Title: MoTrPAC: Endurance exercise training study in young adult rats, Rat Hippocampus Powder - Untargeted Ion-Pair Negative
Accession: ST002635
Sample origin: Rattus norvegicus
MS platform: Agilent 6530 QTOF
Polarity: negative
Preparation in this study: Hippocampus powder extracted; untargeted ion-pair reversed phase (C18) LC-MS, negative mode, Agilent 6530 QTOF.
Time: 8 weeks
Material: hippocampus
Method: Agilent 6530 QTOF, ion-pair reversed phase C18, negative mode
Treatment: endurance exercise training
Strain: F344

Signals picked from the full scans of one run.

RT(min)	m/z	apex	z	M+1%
17.28	814.531	1.4e3	-	-
17.28	898.609	1.2e3	-	-
17.28	798.532	1.2e3	-	-
17.28	775.595	1.1e3	-	-
17.28	862.574	1.0e3	-	-
17.28	618.298	9.5e2	-	-
17.29	935.507	1.3e3	-	-
17.29	778.582	1.1e3	-	-
17.29	882.515	1.1e3	-	-
17.31	850.537	2.0e3	-	-
17.31	862.623	1.6e3	-	-
17.31	763.589	1.4e3	-	-
17.31	1130.482	1.4e3	-	-
17.31	1097.539	1.0e3	-	-
17.33	863.490	2.8e3	-	-
17.33	1087.025	1.1e3	2	128
17.34	743.632	1.8e3	-	-
17.34	836.538	1.2e3	-	-
17.34	669.448	1.1e3	-	-
17.34	963.545	1.0e3	-	-
17.34	750.550	9.3e2	-	-
17.36	762.531	2.7e3	-	-
17.36	734.611	1.5e3	-	-
17.36	509.325	1.4e3	-	-
17.38	427.322	3.4e3	1	41
17.38	850.642	1.1e3	-	-
17.39	316.921	2.1e3	-	-
17.39	1049.469	9.5e2	-	-
17.41	840.496	2.3e3	-	-
17.41	842.578	1.5e3	-	-
17.41	860.556	1.4e3	-	-
17.41	714.632	1.3e3	-	-
17.41	914.569	1.2e3	-	-
17.41	899.539	9.6e2	-	-
17.42	812.508	1.4e3	-	-
17.44	941.595	1.4e3	-	-
17.44	776.593	1.1e3	-	-
